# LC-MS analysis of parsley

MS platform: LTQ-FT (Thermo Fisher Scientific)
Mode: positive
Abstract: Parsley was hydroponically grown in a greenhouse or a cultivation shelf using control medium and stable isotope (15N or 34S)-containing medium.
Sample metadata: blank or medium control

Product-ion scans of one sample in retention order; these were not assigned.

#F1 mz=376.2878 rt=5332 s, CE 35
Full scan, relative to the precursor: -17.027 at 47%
```text
137.0981(100)
141.1177(100)
149.0219(131)
172.9229(69)
181.0899(81)
196.7883(92)
209.0667(108)
237.1791(77)
256.0590(99)
285.2713(100)
299.0412(104)
300.7792(119)
301.9683(90)
317.3499(151)
319.3864(200)
323.0183(85)
327.1391(189)
341.1214(417)
345.1185(221)
358.2482(1000)
359.1267(508)
360.0668(65)
```

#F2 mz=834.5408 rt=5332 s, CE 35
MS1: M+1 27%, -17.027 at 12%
```text
261.0623(173)
283.1884(95)
313.2932(383)
317.1042(164)
335.3942(549)
358.0995(102)
407.0294(70)
490.5142(135)
539.2252(345)
552.1440(112)
561.2657(354)
563.4093(99)
573.5135(873)
591.2123(1000)
663.5395(90)
681.5801(94)
727.1189(92)
746.4109(85)
781.5063(245)
799.4468(625)
817.0708(857)
817.6879(251)
```

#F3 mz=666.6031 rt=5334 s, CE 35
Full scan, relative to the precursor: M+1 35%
```text
311.3186(326)
328.1963(97)
370.1744(334)
435.2007(257)
447.4898(90)
478.2793(108)
481.3969(168)
501.4891(90)
505.4216(105)
545.9370(123)
553.5417(90)
576.2062(108)
578.3302(119)
588.4696(141)
606.3826(223)
607.7382(151)
617.4404(133)
620.3724(108)
630.0235(97)
631.2518(137)
647.8443(453)
648.5053(1000)
```

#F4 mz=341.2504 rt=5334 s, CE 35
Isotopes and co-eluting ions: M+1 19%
```text
247.2763(52)
305.3166(59)
323.2347(1000)
```

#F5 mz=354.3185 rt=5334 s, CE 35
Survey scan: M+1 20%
```text
295.2891(44)
313.2855(1000)
330.9567(333)
336.3255(661)
```

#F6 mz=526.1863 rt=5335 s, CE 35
```text
279.3377(105)
337.2424(123)
351.3152(210)
354.3204(94)
379.4382(91)
393.3010(183)
405.6559(89)
446.1305(87)
451.4646(97)
454.4280(263)
462.5422(97)
465.2607(182)
466.2492(172)
468.3490(159)
469.2847(150)
480.3578(129)
491.3975(92)
493.3113(165)
496.3272(115)
507.3281(1000)
508.2481(348)
509.4061(287)
```

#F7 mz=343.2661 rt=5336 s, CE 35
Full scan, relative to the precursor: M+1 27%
```text
307.2209(45)
325.2197(1000)
326.3049(42)
```

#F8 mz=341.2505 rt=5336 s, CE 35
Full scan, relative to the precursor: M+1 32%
```text
183.0783(42)
305.3624(67)
323.2518(1000)
```

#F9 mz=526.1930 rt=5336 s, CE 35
```text
222.2417(224)
252.1268(365)
317.1512(420)
336.1750(315)
368.1264(333)
407.2282(330)
408.9061(313)
426.3077(276)
434.2780(210)
438.3679(302)
452.1082(554)
465.4063(473)
466.4791(932)
467.5052(236)
473.3433(415)
477.4660(365)
479.2131(333)
480.1790(390)
490.3347(362)
507.2890(1000)
508.2678(935)
509.2802(691)
```

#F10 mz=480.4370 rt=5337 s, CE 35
```text
209.0807(82)
251.0473(57)
314.8922(55)
319.1517(127)
337.0190(132)
362.0817(89)
364.2425(68)
376.2901(189)
378.3179(91)
392.7533(84)
406.9518(53)
408.3293(60)
412.9687(56)
420.3500(349)
421.1065(126)
422.3703(100)
423.5042(117)
437.4555(190)
444.3537(91)
461.1094(58)
462.3607(1000)
463.1821(282)
```

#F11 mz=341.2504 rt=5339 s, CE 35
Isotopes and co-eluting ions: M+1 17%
```text
305.2530(47)
323.2677(1000)
```

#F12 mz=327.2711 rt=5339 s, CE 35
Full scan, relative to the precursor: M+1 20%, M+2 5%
```text
214.2319(50)
228.0963(57)
234.0798(60)
250.0977(104)
292.1817(71)
297.2741(55)
310.1850(1000)
311.2277(61)
```

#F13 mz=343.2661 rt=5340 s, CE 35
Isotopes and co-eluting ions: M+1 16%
```text
307.2554(52)
325.1440(1000)
```

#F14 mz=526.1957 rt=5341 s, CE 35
```text
177.0507(267)
278.1221(162)
280.3153(404)
351.3150(238)
363.2575(217)
378.2756(323)
380.2501(192)
381.2384(304)
407.2473(208)
419.3550(234)
424.9515(185)
451.4522(414)
465.4213(360)
466.7071(1000)
467.6515(165)
476.1785(212)
477.3802(162)
479.9767(245)
494.5101(181)
507.5817(525)
508.3887(772)
509.3686(307)
```

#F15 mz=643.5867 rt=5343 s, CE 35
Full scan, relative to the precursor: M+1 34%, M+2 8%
```text
267.0703(186)
279.3479(179)
357.3408(260)
369.0426(201)
419.0291(232)
453.7002(260)
499.5881(224)
501.5306(213)
514.3134(271)
554.4954(316)
557.5711(468)
566.3699(230)
570.0844(179)
577.3121(253)
584.5031(575)
586.3841(202)
599.1918(231)
601.7136(190)
614.5734(185)
621.6135(266)
626.5079(1000)
627.4272(383)
```

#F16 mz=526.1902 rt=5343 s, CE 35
```text
253.2876(134)
279.7648(208)
313.3234(130)
323.2317(199)
338.1950(305)
378.0170(133)
385.4048(110)
395.4352(164)
437.4003(177)
445.6954(372)
451.4953(129)
452.4695(291)
463.0505(286)
463.9755(160)
465.4377(388)
466.5531(361)
479.5499(699)
480.3204(110)
490.6688(138)
494.4906(134)
507.3845(290)
508.2410(1000)
```

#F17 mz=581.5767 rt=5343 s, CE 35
```text
177.1097(88)
277.0760(165)
309.2832(101)
327.1885(102)
332.8254(188)
335.3287(114)
349.3155(121)
363.1677(95)
377.2004(154)
393.3628(248)
423.2457(140)
433.4481(94)
463.2128(86)
465.0353(345)
493.3901(163)
505.2778(104)
507.1546(111)
521.4880(744)
523.4471(202)
549.2166(131)
563.3323(1000)
564.5983(144)
```

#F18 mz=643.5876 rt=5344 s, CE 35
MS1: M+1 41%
```text
319.2532(261)
321.1844(219)
322.2777(300)
397.3829(198)
401.0577(312)
411.0421(371)
438.3198(269)
442.5250(412)
447.0656(251)
453.6983(233)
513.4304(200)
555.2709(341)
566.5069(630)
572.3547(240)
586.3490(305)
597.7082(194)
599.2818(341)
608.3502(233)
609.2659(966)
617.2906(289)
626.2614(1000)
627.2017(425)
```

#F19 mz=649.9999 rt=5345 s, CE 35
```text
311.3344(147)
377.4644(182)
417.3238(188)
431.6537(155)
435.2106(212)
523.5370(164)
534.2872(156)
545.3042(172)
547.2576(149)
559.4334(167)
575.2802(352)
588.5766(160)
589.4273(691)
590.5452(255)
591.3747(254)
603.6979(323)
605.4490(225)
608.0444(142)
614.5045(221)
631.4653(1000)
632.7734(564)
644.2070(188)
```

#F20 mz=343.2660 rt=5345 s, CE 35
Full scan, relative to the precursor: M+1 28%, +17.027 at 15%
```text
255.1019(49)
307.2006(57)
325.2185(1000)
```

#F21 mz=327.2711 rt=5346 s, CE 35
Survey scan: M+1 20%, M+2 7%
```text
214.1699(47)
228.1088(44)
250.2658(45)
292.1143(45)
297.1497(125)
309.2359(41)
310.2099(1000)
```

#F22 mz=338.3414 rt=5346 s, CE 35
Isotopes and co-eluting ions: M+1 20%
```text
109.0057(49)
149.1324(44)
163.1184(85)
170.0876(56)
177.1147(47)
198.1644(62)
205.1743(41)
212.1362(49)
226.1492(50)
240.2963(61)
254.2870(78)
268.1943(56)
282.2376(58)
303.2980(810)
320.3369(189)
321.3297(1000)
```

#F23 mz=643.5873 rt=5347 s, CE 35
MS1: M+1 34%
```text
265.3314(119)
293.2076(205)
365.1932(164)
418.0018(131)
470.3023(125)
479.2583(129)
514.3707(135)
521.5067(129)
553.9998(124)
556.2764(246)
570.4171(517)
571.3297(166)
583.7723(255)
584.5436(148)
598.0015(145)
599.0975(135)
600.5011(145)
609.3751(314)
610.3577(205)
621.6876(120)
626.2375(1000)
627.3327(625)
```

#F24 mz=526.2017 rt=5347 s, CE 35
```text
235.2398(167)
268.0820(183)
269.3309(244)
280.6907(195)
309.1704(185)
375.3069(289)
409.0222(200)
421.3798(500)
434.4442(145)
437.2222(144)
452.2214(251)
454.3528(149)
465.3271(335)
466.2980(334)
467.1702(233)
477.4361(172)
480.2584(543)
482.2463(172)
494.2404(163)
507.3242(663)
508.3347(1000)
509.2261(152)
```

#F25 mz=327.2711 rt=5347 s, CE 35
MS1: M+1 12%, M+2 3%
```text
197.1405(83)
215.0837(68)
229.1177(51)
250.8757(175)
252.8804(234)
255.0244(220)
283.3109(41)
297.2812(51)
298.2020(64)
311.1443(1000)
312.1603(43)
```

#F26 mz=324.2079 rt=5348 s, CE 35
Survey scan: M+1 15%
```text
268.1229(1000)
```

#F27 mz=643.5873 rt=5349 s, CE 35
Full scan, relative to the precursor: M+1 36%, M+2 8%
```text
325.0367(197)
345.2480(175)
355.2885(171)
372.0649(163)
380.2298(194)
381.4156(176)
399.1606(161)
409.4213(173)
437.1965(163)
455.3947(163)
467.4526(239)
481.2776(471)
483.0364(214)
510.9553(236)
537.3691(206)
569.3577(274)
581.3417(201)
583.2406(204)
585.3861(520)
612.4847(204)
625.2578(1000)
626.0972(298)
```

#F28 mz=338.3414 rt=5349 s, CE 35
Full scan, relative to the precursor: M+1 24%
```text
149.1482(56)
163.1132(69)
177.0638(48)
191.1921(55)
198.1248(55)
212.2297(46)
226.1981(55)
240.2499(62)
254.2052(70)
268.3181(67)
282.2745(50)
320.3763(166)
321.3935(1000)
```

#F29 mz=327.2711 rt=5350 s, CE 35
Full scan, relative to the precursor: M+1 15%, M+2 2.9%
```text
123.0171(41)
174.9208(46)
181.0806(42)
197.0151(62)
251.0817(112)
252.9366(285)
255.0878(162)
293.3157(44)
297.2482(50)
298.1697(60)
311.1537(1000)
```

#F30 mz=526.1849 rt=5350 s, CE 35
```text
157.1565(138)
195.1500(136)
223.1149(164)
283.3293(164)
301.2080(168)
327.2094(209)
381.3706(541)
382.2089(331)
404.1415(164)
423.4975(141)
435.8566(584)
451.3742(175)
462.4369(173)
463.1494(173)
467.4461(340)
468.2881(317)
477.3204(349)
484.9290(246)
489.1154(155)
507.2821(1000)
508.3826(936)
509.2871(561)
```

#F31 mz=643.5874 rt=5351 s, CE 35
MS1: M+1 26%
```text
237.1658(136)
281.2112(187)
295.3244(143)
305.3820(174)
309.2943(123)
323.0021(220)
325.2073(211)
357.1465(116)
380.4104(183)
385.2944(122)
397.2923(155)
409.2272(217)
429.2914(248)
432.3081(117)
471.4427(129)
483.4106(174)
513.1105(228)
555.2953(532)
567.2690(126)
569.0679(653)
571.8683(276)
625.4342(1000)
```

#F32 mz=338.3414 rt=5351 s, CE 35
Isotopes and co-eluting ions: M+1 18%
```text
149.1079(64)
163.1320(81)
177.1648(46)
184.0836(41)
198.1853(42)
212.2464(60)
226.1401(57)
268.3245(67)
282.3488(69)
303.3023(792)
321.3891(1000)
```

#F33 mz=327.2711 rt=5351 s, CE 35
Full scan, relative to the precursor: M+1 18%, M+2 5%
```text
95.0488(41)
137.0571(52)
174.9637(78)
176.9538(47)
182.9691(58)
197.0423(45)
215.1851(48)
229.0520(42)
250.9964(140)
253.0106(248)
255.1606(166)
283.1909(62)
297.7096(57)
309.0769(42)
311.2326(1000)
```

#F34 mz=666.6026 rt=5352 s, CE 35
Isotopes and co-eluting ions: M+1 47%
```text
333.3283(201)
377.2527(156)
381.1304(127)
407.2756(115)
423.2603(306)
449.4795(178)
453.2243(218)
457.0715(126)
467.0836(162)
475.2611(161)
479.2664(197)
526.4573(131)
535.3404(211)
537.2315(152)
553.3424(245)
571.7269(156)
593.3188(331)
607.5056(278)
609.4293(185)
621.2604(256)
649.4841(1000)
650.4772(192)
```

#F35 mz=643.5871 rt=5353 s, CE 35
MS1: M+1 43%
```text
291.2139(310)
309.2869(296)
327.1581(288)
339.2328(293)
367.4127(301)
381.4161(382)
397.3899(295)
399.2740(438)
455.3423(413)
477.1266(346)
497.2038(377)
511.3046(600)
529.4610(296)
576.3485(700)
583.5670(346)
585.2289(873)
590.7197(339)
599.4551(333)
614.1220(363)
624.7626(579)
625.4815(957)
626.2722(1000)
```

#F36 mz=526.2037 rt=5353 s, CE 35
```text
282.8469(205)
305.1154(149)
307.2791(178)
353.3738(426)
354.0253(187)
365.4323(146)
367.1509(174)
379.3951(162)
396.2332(179)
408.6760(254)
409.8144(150)
438.7197(162)
445.3274(152)
466.3629(314)
468.0829(162)
471.9003(146)
480.2424(174)
493.4633(227)
495.3023(153)
507.4678(1000)
508.4510(1000)
509.3536(514)
```

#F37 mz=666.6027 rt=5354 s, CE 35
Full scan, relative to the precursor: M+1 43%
```text
311.3483(282)
321.1562(184)
395.3743(289)
423.2514(215)
435.5265(210)
439.1416(285)
479.2856(323)
495.4257(182)
521.3767(207)
551.0494(209)
565.2444(215)
577.2853(214)
578.9158(251)
593.5273(234)
607.5134(661)
621.3382(369)
627.9075(398)
632.1898(198)
639.1013(202)
640.6940(202)
649.4666(1000)
650.4286(336)
```

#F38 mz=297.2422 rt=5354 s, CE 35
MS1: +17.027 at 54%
```text
165.1140(42)
233.1414(87)
251.0203(65)
261.1744(126)
279.1324(1000)
```

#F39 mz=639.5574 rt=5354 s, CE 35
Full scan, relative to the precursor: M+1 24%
```text
325.3397(136)
335.3962(123)
337.3224(109)
353.1552(114)
367.0738(160)
371.2308(131)
387.3271(152)
389.2728(902)
406.4998(160)
407.3035(152)
409.2812(131)
415.6621(131)
451.1919(129)
463.1335(146)
493.3617(133)
521.6043(169)
565.2170(130)
579.4513(392)
581.2098(197)
593.2844(166)
611.3878(247)
621.4612(1000)
```

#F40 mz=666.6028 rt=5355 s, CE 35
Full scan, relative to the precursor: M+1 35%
```text
310.2214(96)
311.3559(293)
313.2614(99)
323.3919(149)
340.0766(90)
374.6917(115)
401.2927(175)
405.6820(109)
451.1863(88)
548.4227(177)
552.1017(144)
559.1977(127)
564.4557(90)
592.0651(112)
605.4961(169)
606.5595(246)
608.4503(161)
609.3985(110)
619.3089(90)
634.4064(99)
648.3536(1000)
649.3647(262)
```

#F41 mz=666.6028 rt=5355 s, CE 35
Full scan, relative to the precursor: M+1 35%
```text
221.2112(182)
291.0081(239)
297.1272(217)
305.2340(211)
365.2465(441)
381.1622(217)
391.3936(191)
407.3209(393)
435.3384(272)
437.4553(406)
439.4171(267)
467.9197(204)
490.0452(291)
523.4789(237)
551.4443(206)
579.7103(187)
607.4339(498)
611.2154(283)
621.3611(299)
631.2769(240)
649.4715(1000)
650.5172(199)
```

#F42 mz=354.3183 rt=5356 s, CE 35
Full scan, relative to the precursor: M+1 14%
```text
313.1921(1000)
331.0351(317)
336.2259(704)
```

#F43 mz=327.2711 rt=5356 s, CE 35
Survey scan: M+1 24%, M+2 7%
```text
214.0756(54)
282.2069(47)
292.3274(46)
297.2598(169)
310.2491(1000)
311.0703(49)
```

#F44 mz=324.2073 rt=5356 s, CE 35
```text
268.1562(1000)
```

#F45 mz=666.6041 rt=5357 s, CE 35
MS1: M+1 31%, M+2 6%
```text
304.3812(98)
311.3541(104)
336.0594(84)
366.1932(127)
392.4261(85)
397.3651(145)
435.4388(111)
452.2063(133)
504.3498(76)
534.6677(75)
542.1761(74)
548.3764(129)
560.5068(75)
562.4510(138)
588.5809(79)
605.5858(73)
606.4905(161)
607.3052(117)
608.4373(218)
631.0069(118)
648.5630(1000)
649.4206(605)
```

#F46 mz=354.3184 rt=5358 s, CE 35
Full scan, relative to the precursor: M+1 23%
```text
295.2635(62)
313.2410(1000)
331.0848(336)
336.2726(720)
```

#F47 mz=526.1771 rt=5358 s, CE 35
```text
283.3107(214)
319.3139(228)
325.3647(169)
327.3282(157)
337.1833(208)
351.0853(213)
353.4117(165)
354.2046(364)
379.2293(319)
435.4188(288)
437.3470(719)
451.3876(205)
452.5484(226)
462.5129(169)
465.3785(307)
466.4761(549)
467.3179(177)
468.2572(322)
482.0108(161)
495.1169(387)
507.5659(815)
508.3853(1000)
```

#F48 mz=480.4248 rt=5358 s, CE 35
```text
185.8484(233)
198.0216(104)
221.9951(138)
236.0169(100)
298.2513(94)
320.3206(145)
379.6577(280)
392.3720(142)
399.3579(97)
406.1824(179)
411.1931(249)
417.9380(153)
419.2257(178)
420.3304(601)
422.3680(427)
423.4370(132)
427.2648(119)
436.4645(150)
445.1546(110)
449.2419(115)
462.3562(1000)
463.2069(703)
```

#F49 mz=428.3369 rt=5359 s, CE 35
```text
131.9995(99)
161.1944(105)
168.9917(137)
193.1181(115)
196.2308(123)
238.2347(97)
254.0776(149)
296.2547(357)
316.1847(124)
325.9329(147)
341.0772(198)
347.1725(160)
354.2969(454)
368.3280(95)
379.1222(406)
382.2306(241)
391.7727(128)
392.4716(206)
393.3326(189)
397.2489(257)
410.3392(1000)
411.3130(450)
```

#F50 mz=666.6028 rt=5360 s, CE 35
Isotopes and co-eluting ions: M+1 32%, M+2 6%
```text
255.2713(129)
342.1817(145)
383.2241(101)
439.2285(109)
506.4167(141)
536.3015(296)
544.5359(124)
548.3423(123)
553.4877(100)
561.2381(119)
562.5063(209)
569.5287(106)
576.5801(104)
585.0486(119)
592.1341(144)
606.4012(312)
608.3879(207)
620.4867(134)
634.2800(137)
648.3633(1000)
649.1534(872)
657.3459(114)
```

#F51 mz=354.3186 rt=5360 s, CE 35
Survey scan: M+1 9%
```text
313.1317(1000)
331.0515(396)
336.2309(580)
```

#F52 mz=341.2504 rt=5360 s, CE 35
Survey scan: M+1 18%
```text
305.2451(66)
323.2277(1000)
```

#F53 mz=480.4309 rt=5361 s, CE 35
```text
267.1197(70)
270.1541(77)
293.1741(169)
350.4193(70)
362.4474(171)
366.6866(134)
375.9836(76)
381.1206(114)
392.1371(108)
406.2601(99)
418.2930(201)
419.3366(103)
421.2021(206)
422.1854(107)
433.7474(83)
435.3509(136)
444.3170(91)
444.9362(71)
449.3003(110)
461.1658(75)
462.3821(1000)
463.3023(118)
```

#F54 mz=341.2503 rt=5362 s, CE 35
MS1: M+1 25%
```text
305.3708(58)
323.2184(1000)
```

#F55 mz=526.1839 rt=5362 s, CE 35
```text
184.2225(215)
209.1688(234)
295.3683(210)
310.2405(247)
321.3395(223)
363.2037(296)
382.0599(243)
393.3389(189)
394.2781(333)
400.7550(210)
407.3182(285)
408.3759(215)
434.2786(231)
464.1971(205)
465.4622(465)
467.4871(280)
473.4391(188)
480.1106(802)
498.9849(351)
507.3560(1000)
508.2220(684)
509.0771(593)
```

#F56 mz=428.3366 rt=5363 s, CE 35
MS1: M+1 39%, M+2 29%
```text
139.0276(69)
145.1184(92)
185.2149(77)
197.0131(70)
199.0687(119)
207.0735(96)
239.2386(102)
269.0217(67)
313.9511(99)
325.1804(116)
336.2623(69)
339.2272(170)
368.1270(87)
379.2285(207)
381.8355(243)
382.4551(177)
386.8427(82)
387.4576(111)
397.0867(215)
408.7217(62)
410.2126(1000)
411.2009(287)
```

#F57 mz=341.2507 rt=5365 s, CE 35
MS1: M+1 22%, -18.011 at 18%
```text
305.2003(52)
323.1800(1000)
```

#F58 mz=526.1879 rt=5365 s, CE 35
```text
276.2628(190)
293.1248(229)
351.3723(187)
353.2435(327)
353.9811(212)
364.1148(156)
379.2243(182)
395.4391(173)
405.4662(169)
423.4670(294)
425.2618(165)
437.3991(371)
450.6749(209)
451.3782(246)
459.5004(156)
463.3275(255)
464.5118(419)
465.3054(715)
474.3270(170)
489.8698(157)
507.2946(315)
508.2487(1000)
```

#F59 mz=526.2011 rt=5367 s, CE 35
```text
221.1366(179)
263.1487(194)
294.0731(217)
325.1255(203)
337.2967(428)
349.2977(179)
352.0700(284)
383.4661(179)
407.3765(251)
437.3716(250)
440.3508(194)
450.6566(301)
452.2234(222)
464.4581(467)
467.4281(382)
477.1301(285)
489.2651(334)
500.2044(217)
507.4318(1000)
508.2216(254)
511.4625(231)
516.9753(409)
```

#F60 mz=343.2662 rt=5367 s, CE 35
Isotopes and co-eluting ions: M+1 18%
```text
307.3230(54)
325.1874(1000)
```

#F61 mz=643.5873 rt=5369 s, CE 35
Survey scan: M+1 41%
```text
279.1514(232)
336.9982(200)
339.8848(247)
409.2825(180)
421.1407(180)
454.3637(439)
473.0759(277)
493.5574(182)
496.6007(185)
512.7299(202)
513.4429(178)
514.5648(231)
538.4708(189)
557.5351(485)
559.4073(210)
595.3151(176)
597.5002(191)
600.4046(580)
601.5361(381)
609.0186(1000)
621.7151(256)
626.3902(773)
```

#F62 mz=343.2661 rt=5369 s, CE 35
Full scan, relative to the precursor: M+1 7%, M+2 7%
```text
301.1954(55)
307.2411(88)
325.2373(1000)
```

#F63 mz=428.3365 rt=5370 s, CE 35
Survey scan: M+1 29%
```text
184.0530(65)
237.1778(105)
238.2815(91)
256.1149(118)
269.1968(142)
295.2615(98)
296.1665(81)
310.3585(64)
320.0905(65)
325.2863(65)
340.1865(74)
342.9486(60)
362.2832(63)
365.2798(173)
367.1783(61)
379.3345(360)
390.4601(147)
393.3881(113)
397.0634(211)
410.2775(1000)
411.3295(179)
419.1294(78)
```
